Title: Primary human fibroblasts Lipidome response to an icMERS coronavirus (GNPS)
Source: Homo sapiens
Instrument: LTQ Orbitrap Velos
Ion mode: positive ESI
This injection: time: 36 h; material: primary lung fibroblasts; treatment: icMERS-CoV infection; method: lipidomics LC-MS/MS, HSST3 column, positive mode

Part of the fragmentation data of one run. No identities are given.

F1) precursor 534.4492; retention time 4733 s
strong (>30%): 415.864 474.872
medium (5-30%): 119.963 120.126 158.999 200.131 297.684 311.099

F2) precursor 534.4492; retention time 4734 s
strong (>30%): 516.515 517.456
medium (5-30%): 348.282 385.236 408.447 474.377 476.499 477.447 478.410 492.523 498.480 515.700 518.282 525.302

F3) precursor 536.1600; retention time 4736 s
strong (>30%): 149.045 281.051 299.061 415.035
medium (5-30%): 167.055 221.084 223.063 239.094 341.017 344.975 359.028 417.856 476.869 503.106

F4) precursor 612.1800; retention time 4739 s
strong (>30%): 355.068 356.069 357.066
medium (5-30%): 149.044 221.083 239.093 281.050 285.008 286.008 287.006 299.060 301.058 402.982 417.033

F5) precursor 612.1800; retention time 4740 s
strong (>30%): 355.106 356.120 357.079
medium (5-30%): 371.139 373.134 579.295 594.670 595.444
weak (<5%): 221.127 281.100 283.120 593.674

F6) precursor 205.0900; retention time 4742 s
strong (>30%): 205.086
medium (5-30%): 106.893 121.101 135.116 141.821 149.133 159.116 163.072 163.113 163.967 177.090 187.075 187.111 187.149

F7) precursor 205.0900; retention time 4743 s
strong (>30%): 149.051 163.154 187.142
medium (5-30%): 91.863 135.172 146.010 146.962 163.981 170.100 177.054 178.067
weak (<5%): 94.911 143.148 188.012

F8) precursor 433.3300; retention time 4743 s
strong (>30%): 98.984 210.949
medium (5-30%): 208.952 320.918
weak (<5%): 149.023 212.947 433.328

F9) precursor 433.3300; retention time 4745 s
strong (>30%): 141.170 275.116 289.112 321.013 322.956 415.423
medium (5-30%): 85.093 149.049 210.966 293.137 307.237 319.119 397.318 416.391

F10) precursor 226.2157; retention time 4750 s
strong (>30%): 166.139 167.199
medium (5-30%): 100.099 123.127 141.049 150.136 208.219 209.194
weak (<5%): 169.158 180.214

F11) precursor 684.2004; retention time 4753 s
strong (>30%): 149.044 221.083 225.042 285.009 341.017 355.068 359.027
medium (5-30%): 167.055 239.094 281.050 299.061 400.982 418.993 552.604

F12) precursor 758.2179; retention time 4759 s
strong (>30%): 149.044 184.073 221.084 281.050 299.061 341.016 355.069 359.027 415.035
medium (5-30%): 167.054 225.042 239.094 344.975 429.087

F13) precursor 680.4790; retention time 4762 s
strong (>30%): 662.599 663.589
medium (5-30%): 493.400 548.798 593.827 595.630 606.618 620.682 621.450 622.487 624.600 644.753 645.751 664.434

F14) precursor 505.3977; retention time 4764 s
strong (>30%): 487.548
medium (5-30%): 281.159 283.126 417.249 429.358 443.474 445.471 447.443 461.563 463.136 469.285 488.424 489.179 497.227

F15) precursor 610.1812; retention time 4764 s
strong (>30%): 355.069
medium (5-30%): 149.044 167.055 221.083 239.094 281.050 285.009 299.061 400.983 415.035 418.994
weak (<5%): 344.975

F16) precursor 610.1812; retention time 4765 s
strong (>30%): 355.097
medium (5-30%): 281.111 355.698 371.158 577.244 593.061
weak (<5%): 221.174 591.751

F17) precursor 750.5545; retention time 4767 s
strong (>30%): 732.707
medium (5-30%): 390.436 662.687 663.706 665.338 676.708 686.766 690.563 692.751 704.812 706.184 714.889 733.707 741.948

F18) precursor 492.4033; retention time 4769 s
strong (>30%): 447.495 474.475
medium (5-30%): 343.065 405.307 408.421 431.685 432.403 433.450 434.503 446.661 456.480 457.499 473.822 483.823

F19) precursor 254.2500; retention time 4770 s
strong (>30%): 100.087 195.209 236.203 237.226
medium (5-30%): 86.103 114.131 137.145 168.167 169.214 183.215 194.187 196.252 208.241 212.154

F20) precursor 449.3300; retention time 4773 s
strong (>30%): 141.157 142.142 289.181 290.232 291.187 431.504
medium (5-30%): 151.073 308.342 309.271 389.392 391.385 405.411 432.408 433.262

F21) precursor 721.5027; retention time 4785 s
strong (>30%): 595.598 661.625 663.600 703.109 703.773 704.619
medium (5-30%): 535.447 589.378 603.637 605.445 645.788 647.634 685.544 686.735

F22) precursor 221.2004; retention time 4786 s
strong (>30%): 203.121
medium (5-30%): 118.132 161.119 161.976 163.132 165.174 175.870 179.227 204.220
weak (<5%): 91.097 113.074 180.191 194.096

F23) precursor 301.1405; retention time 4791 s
strong (>30%): 283.273 284.339
medium (5-30%): 135.134 171.122 191.218 193.057 204.939 213.191 241.216 245.167 253.311 256.311 257.183 259.173

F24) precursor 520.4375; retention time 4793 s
strong (>30%): 502.472 503.368
medium (5-30%): 371.203 460.311 461.306 477.403 485.265 504.388
weak (<5%): 386.239 435.284 462.338 474.411 476.510 484.349

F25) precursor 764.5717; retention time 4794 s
strong (>30%): 704.753 746.841 747.713
medium (5-30%): 493.404 623.703 679.518 702.797 705.871 706.605 711.874 728.250 729.689 730.734 746.014

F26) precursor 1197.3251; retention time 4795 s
strong (>30%): 378.735 1044.962 1052.819 1088.250 1124.306 1138.338 1139.524 1154.240 1155.200 1180.426 1190.245
medium (5-30%): 899.948 1095.077 1129.825

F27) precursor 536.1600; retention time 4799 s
strong (>30%): 149.044 281.050 299.061 415.035
medium (5-30%): 167.055 221.083 223.063 239.094 341.017 344.975 359.027 417.856 476.869 503.105

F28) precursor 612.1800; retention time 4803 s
strong (>30%): 355.069 356.069 357.066
medium (5-30%): 149.044 221.083 223.080 239.094 285.009 286.009 287.006 299.061 301.058 402.982 417.034

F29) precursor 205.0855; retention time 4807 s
strong (>30%): 109.136 149.171 161.137 164.013 177.161 187.082
medium (5-30%): 108.133 125.050 130.010 144.133 144.935 162.105 163.100 188.120

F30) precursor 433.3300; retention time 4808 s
strong (>30%): 98.984
medium (5-30%): 208.952 210.949
weak (<5%): 320.919 322.916

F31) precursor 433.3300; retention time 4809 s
strong (>30%): 275.039 289.172 320.917 322.946 415.420
medium (5-30%): 85.118 127.128 141.085 148.963 211.025 307.177 318.899 321.970 416.370

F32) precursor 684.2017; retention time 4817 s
strong (>30%): 149.044 221.083 225.042 285.009 341.016 359.027
medium (5-30%): 167.055 239.094 281.050 299.061 355.068 400.983 418.995 552.606

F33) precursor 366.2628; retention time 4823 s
strong (>30%): 348.265 349.350
medium (5-30%): 279.202 292.334 303.245 306.344 307.209 308.363 330.377 331.327 334.285
weak (<5%): 123.036 201.091 249.074

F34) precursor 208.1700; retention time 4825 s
strong (>30%): 166.127 190.239 191.216
medium (5-30%): 80.960 110.857 166.854

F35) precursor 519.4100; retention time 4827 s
strong (>30%): 501.508
medium (5-30%): 281.220 311.242 431.475 459.389 461.495 473.706 475.386 477.066 483.486 484.495 503.321
weak (<5%): 387.358 457.371

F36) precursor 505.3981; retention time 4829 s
strong (>30%): 487.473
medium (5-30%): 221.221 223.153 282.237 283.185 337.360 429.126 431.213 445.396 447.504 459.469 477.692 488.519 497.027

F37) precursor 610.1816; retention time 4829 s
strong (>30%): 355.069
medium (5-30%): 149.044 167.055 221.083 239.094 281.050 285.009 299.061 344.975 400.983 415.035 418.994
weak (<5%): 266.998

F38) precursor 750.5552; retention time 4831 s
strong (>30%): 663.626 690.625 692.656 732.706 733.730
medium (5-30%): 364.400 386.937 390.348 626.603 632.844 658.580 714.733 715.902 732.050

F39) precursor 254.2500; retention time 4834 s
strong (>30%): 194.157 212.058 219.208 236.207 237.137
medium (5-30%): 86.111 152.159 154.163 166.883 178.167 196.066 197.152 218.189 226.067

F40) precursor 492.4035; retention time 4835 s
strong (>30%): 447.422 474.422 475.539
medium (5-30%): 343.235 392.902 404.149 419.279 432.269 433.257 434.352 450.712 456.440 457.383 483.942

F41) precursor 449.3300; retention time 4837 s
strong (>30%): 141.150 142.109 290.190 291.178 309.246 431.503
medium (5-30%): 289.218 308.303 389.320 391.421 407.247 430.865 432.306 433.148

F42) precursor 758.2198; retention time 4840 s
strong (>30%): 149.044 184.073 221.083 281.050 299.061 341.016 355.068 359.027 415.035
medium (5-30%): 167.055 225.042 239.094 344.975 429.087

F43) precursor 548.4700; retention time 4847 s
strong (>30%): 92.984 93.935 133.086 202.171 414.848 441.462

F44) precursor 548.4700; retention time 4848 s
strong (>30%): 475.558 530.499 531.438
medium (5-30%): 305.176 362.303 463.242 464.438 471.424 488.308 489.256 490.337 512.424 513.413 532.179

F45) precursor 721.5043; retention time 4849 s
strong (>30%): 595.509 703.706 704.684
medium (5-30%): 633.529 645.677 647.475 660.756 661.636 662.638 663.560 685.706 686.714 702.815 705.645

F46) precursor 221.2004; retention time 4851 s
strong (>30%): 203.220
medium (5-30%): 118.132 138.106 149.994 151.178 160.955 161.889 163.102 175.959 179.064 180.144 185.206 203.941
weak (<5%): 95.107

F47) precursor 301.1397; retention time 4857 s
strong (>30%): 240.289 283.190 284.221
medium (5-30%): 165.090 169.107 189.005 203.056 215.010 227.251 231.107 241.083 245.114 255.284 259.306

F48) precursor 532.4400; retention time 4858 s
strong (>30%): 105.000
medium (5-30%): 103.039 106.004 106.894 120.900 123.119 133.085 163.031 189.116

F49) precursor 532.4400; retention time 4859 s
strong (>30%): 514.509 515.431
medium (5-30%): 274.251 291.243 345.364 346.294 469.167 472.380 473.382 474.370 496.504 497.501 516.474 523.870

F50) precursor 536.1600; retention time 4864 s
strong (>30%): 149.044 281.050 299.061 415.035
medium (5-30%): 167.055 221.084 223.063 239.094 341.017 344.975 359.027 417.856 476.869 503.106

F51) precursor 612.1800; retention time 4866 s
strong (>30%): 149.044 221.084 239.094 285.009 286.009 287.006 299.061 301.058 355.069 356.069 357.066
medium (5-30%): 281.050 300.061 402.982

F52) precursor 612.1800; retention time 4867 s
strong (>30%): 355.078 356.061 357.072
medium (5-30%): 373.114 579.244 594.591 595.354
weak (<5%): 221.105 281.119 283.128 593.697

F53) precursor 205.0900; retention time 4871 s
strong (>30%): 135.114 149.074 163.947 177.205 187.128
medium (5-30%): 95.124 109.122 111.098 121.159 131.030 147.102 148.169 162.059 163.111

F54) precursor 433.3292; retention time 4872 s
strong (>30%): 98.984
medium (5-30%): 208.952 210.949
weak (<5%): 149.023

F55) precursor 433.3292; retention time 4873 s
strong (>30%): 141.121 275.197 289.220 320.936 322.915 415.360
medium (5-30%): 127.138 210.985 293.256 307.219 318.985 321.878 375.379 416.311

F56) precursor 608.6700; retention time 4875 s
strong (>30%): 552.464 590.731 591.657
medium (5-30%): 507.534 548.538 551.517 592.453
weak (<5%): 403.401 549.421

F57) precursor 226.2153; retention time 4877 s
strong (>30%): 166.082 167.140
medium (5-30%): 141.124 150.195 155.197 167.943 184.216 209.187
weak (<5%): 122.140 183.191

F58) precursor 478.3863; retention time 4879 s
strong (>30%): 460.308 461.394
medium (5-30%): 123.115 330.295 361.251 393.393 401.372 405.364 418.315 419.432 420.373 432.775 443.375 462.265

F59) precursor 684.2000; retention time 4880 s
strong (>30%): 149.044 221.084 225.042 341.017 355.069 359.027
medium (5-30%): 167.055 239.094 281.050 285.009 299.061 400.984 429.087 552.605

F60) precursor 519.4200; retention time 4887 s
strong (>30%): 459.479 501.494
medium (5-30%): 281.283 387.458 425.274 431.382 445.455 457.418 461.457 473.659 475.533 483.512 502.498 503.346

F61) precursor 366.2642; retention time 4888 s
strong (>30%): 306.229 348.275 349.312
medium (5-30%): 239.272 278.318 282.270 304.215 307.102 308.377 309.209 322.273 330.275 331.384 338.887

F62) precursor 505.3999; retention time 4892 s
strong (>30%): 487.543 497.109 505.395
medium (5-30%): 281.064 283.028 343.054 417.305 431.269 445.375 447.419 469.418 470.313 488.534 489.449

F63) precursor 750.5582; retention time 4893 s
strong (>30%): 690.688 732.804
medium (5-30%): 387.171 416.369 525.888 627.049 651.850 663.475 665.105 665.766 692.571 715.703 732.048 733.824

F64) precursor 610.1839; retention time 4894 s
strong (>30%): 355.069
medium (5-30%): 149.044 167.055 221.083 239.094 281.050 285.009 299.061 344.976 400.984 415.035 418.994
weak (<5%): 266.998

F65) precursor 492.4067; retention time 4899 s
strong (>30%): 447.388 474.478 475.433
medium (5-30%): 343.298 393.424 407.163 429.227 432.444 433.458 434.396 435.420 457.399 483.166 484.164

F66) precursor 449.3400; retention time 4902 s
strong (>30%): 141.130 142.145 290.188 291.212 431.429
medium (5-30%): 85.101 289.126 308.262 309.329 389.278 391.389 413.458 432.385 433.220

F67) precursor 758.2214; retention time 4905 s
strong (>30%): 149.044 184.073 221.083 225.042 281.050 285.008 299.061 341.017 344.975 359.027
medium (5-30%): 167.055 239.094 355.068 415.035

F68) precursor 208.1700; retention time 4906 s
strong (>30%): 208.169
weak (<5%): 166.159

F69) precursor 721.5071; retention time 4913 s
strong (>30%): 661.653 702.928 703.742 704.692
medium (5-30%): 465.708 547.565 595.483 660.690 662.582 663.576 677.810 685.710 686.771 713.191

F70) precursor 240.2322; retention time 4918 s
strong (>30%): 100.092 181.120
medium (5-30%): 141.062 164.132 180.184 222.123 223.160
weak (<5%): 155.190 169.150 181.956

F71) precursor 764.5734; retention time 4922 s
strong (>30%): 679.391 746.563 747.578
medium (5-30%): 480.363 521.883 623.604 688.620 690.652 701.747 704.619 706.772 711.753 728.702 729.701

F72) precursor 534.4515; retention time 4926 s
strong (>30%): 415.861 474.868
medium (5-30%): 137.999 151.142 159.056 173.080 180.184 320.909 333.806 412.438 499.114 534.453

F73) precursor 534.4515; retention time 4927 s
strong (>30%): 516.452 517.478
medium (5-30%): 385.175 407.132 416.171 447.447 474.541 475.394 476.457 477.418 492.463 498.552 499.447 525.790

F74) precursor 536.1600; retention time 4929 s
strong (>30%): 149.044 281.050 299.061 415.035
medium (5-30%): 167.055 221.083 223.063 239.094 341.017 344.975 359.027 417.856 476.869 503.105

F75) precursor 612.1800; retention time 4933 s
strong (>30%): 355.068 356.069 357.066
medium (5-30%): 149.044 221.083 223.080 239.094 285.009 286.008 287.005 299.060 301.058 402.981 417.034

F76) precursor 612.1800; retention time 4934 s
strong (>30%): 355.132 356.134 357.145
medium (5-30%): 283.102 373.182 579.243 593.604 594.727 595.553
weak (<5%): 281.177 554.395

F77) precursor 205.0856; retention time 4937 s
strong (>30%): 149.084 187.159
medium (5-30%): 116.013 120.950 123.060 128.145 143.186 145.105 146.979 157.101 163.168 177.102
weak (<5%): 81.041 184.899

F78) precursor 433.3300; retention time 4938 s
strong (>30%): 98.984 210.949
medium (5-30%): 208.953
weak (<5%): 212.947 320.919 322.916 433.327

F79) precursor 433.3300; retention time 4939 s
strong (>30%): 275.094 289.136 320.947 322.937
medium (5-30%): 127.053 141.065 149.057 210.908 293.167 307.179 318.962 345.123 415.352 416.311

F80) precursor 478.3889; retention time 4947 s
strong (>30%): 460.370 461.431
medium (5-30%): 390.476 391.396 392.908 419.380 420.457 432.448 434.504 435.442 437.007 443.500 469.723 472.255

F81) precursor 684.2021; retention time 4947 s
strong (>30%): 149.044 221.083 225.042 285.009 341.016 355.069 359.027
medium (5-30%): 167.055 239.094 281.050 299.061 400.984 418.993 552.605

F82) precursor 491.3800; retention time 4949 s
strong (>30%): 431.337 473.448 474.394
medium (5-30%): 403.129 413.355 417.361 428.920 433.487 435.379 447.384 449.418 464.454 482.258 483.092

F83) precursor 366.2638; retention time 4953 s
strong (>30%): 348.408 349.314
medium (5-30%): 95.074 263.286 265.228 279.277 282.292 305.331 306.333 307.225 309.293 324.307 330.405 331.371

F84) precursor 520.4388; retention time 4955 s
strong (>30%): 502.407 503.366
medium (5-30%): 371.170 435.077 460.357 461.320 462.418 484.362 504.229
weak (<5%): 463.299 474.515

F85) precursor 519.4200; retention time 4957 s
strong (>30%): 501.490
medium (5-30%): 281.230 387.382 431.330 434.298 445.474 459.496 461.380 475.492 477.330 478.210 483.573 502.512 503.225

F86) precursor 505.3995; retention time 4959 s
strong (>30%): 487.462
medium (5-30%): 281.017 283.161 417.294 418.309 431.184 445.286 447.334 461.388 463.234 469.475 488.406 489.088 497.091

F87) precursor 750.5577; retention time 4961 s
strong (>30%): 732.679
medium (5-30%): 387.082 390.397 506.560 632.861 663.746 665.462 674.439 690.576 692.865 715.110 715.915 721.740 733.614

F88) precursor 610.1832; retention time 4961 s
strong (>30%): 355.069
medium (5-30%): 149.044 221.083 239.094 281.050 285.009 299.061 400.983 415.035 418.994
weak (<5%): 167.055 344.975

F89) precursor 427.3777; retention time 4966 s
strong (>30%): 185.151 269.279 315.275 409.334 427.378
medium (5-30%): 128.965 203.128 287.327 297.302 343.240 367.432 369.328 391.459 410.476

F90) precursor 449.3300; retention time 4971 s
strong (>30%): 290.172 291.220 431.358
medium (5-30%): 99.053 141.175 142.183 289.350 307.965 309.258 361.334 389.255 391.405 432.296 433.139

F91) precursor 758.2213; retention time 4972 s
strong (>30%): 149.044 184.073 221.083 225.042 281.050 299.061 341.017 344.975 359.027
medium (5-30%): 167.055 239.094 285.009 355.068 415.034
